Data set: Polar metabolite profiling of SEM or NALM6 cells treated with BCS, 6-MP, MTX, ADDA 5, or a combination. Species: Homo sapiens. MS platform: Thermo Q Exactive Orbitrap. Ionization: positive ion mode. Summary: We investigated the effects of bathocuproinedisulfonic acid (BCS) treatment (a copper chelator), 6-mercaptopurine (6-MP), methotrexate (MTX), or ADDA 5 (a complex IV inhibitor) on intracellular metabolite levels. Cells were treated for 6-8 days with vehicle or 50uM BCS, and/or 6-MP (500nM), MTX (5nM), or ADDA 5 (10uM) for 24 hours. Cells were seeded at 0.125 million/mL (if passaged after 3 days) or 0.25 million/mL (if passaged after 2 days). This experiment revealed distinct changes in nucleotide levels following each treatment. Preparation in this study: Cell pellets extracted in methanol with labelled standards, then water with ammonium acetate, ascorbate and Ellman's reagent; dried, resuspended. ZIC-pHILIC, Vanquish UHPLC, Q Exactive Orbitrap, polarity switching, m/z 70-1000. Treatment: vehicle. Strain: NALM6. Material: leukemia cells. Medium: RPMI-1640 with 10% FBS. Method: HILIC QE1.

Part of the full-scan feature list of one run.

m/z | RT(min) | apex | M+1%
284.097 | 9.63 | 9.9e4 | -
213.159 | 9.63 | 9.1e4 | -
89.071 | 9.63 | 7.1e4 | -
199.071 | 9.63 | 6.2e4 | -
169.097 | 9.66 | 9.8e4 | -
365.082 | 9.69 | 7.7e5 | -
244.045 | 9.69 | 2.3e5 | -
345.056 | 9.69 | 2.3e5 | -
234.108 | 9.69 | 1.2e5 | -
218.077 | 9.69 | 1.2e5 | -
307.113 | 9.69 | 8.3e4 | -
261.079 | 9.69 | 6.8e4 | -
390.064 | 9.72 | 4.8e5 | -
209.003 | 9.72 | 1.6e5 | -
324.058 | 9.72 | 1.0e5 | -
377.118 | 9.72 | 9.7e4 | -
452.102 | 9.72 | 8.3e4 | -
378.102 | 9.72 | 8.0e4 | -
481.129 | 9.72 | 7.8e4 | -
391.134 | 9.72 | 7.1e4 | -
176.082 | 9.72 | 6.4e4 | -
179.063 | 9.74 | 1.6e5 | -
335.073 | 9.77 | 6.0e5 | -
367.098 | 9.77 | 4.0e5 | -
518.256 | 9.77 | 3.8e5 | -
461.358 | 9.77 | 1.6e5 | -
214.118 | 9.77 | 1.3e5 | -
124.072 | 9.77 | 1.3e5 | -
167.154 | 9.77 | 1.2e5 | -
433.108 | 9.77 | 1.2e5 | -
532.159 | 9.77 | 1.1e5 | -
357.055 | 9.77 | 1.0e5 | -
219.056 | 9.77 | 9.9e4 | -
302.098 | 9.77 | 9.6e4 | -
138.091 | 9.77 | 9.0e4 | -
378.169 | 9.77 | 8.6e4 | -
124.103 | 9.77 | 8.4e4 | -
424.108 | 9.77 | 8.4e4 | -
90.091 | 9.77 | 8.3e4 | -
248.087 | 9.77 | 7.8e4 | -
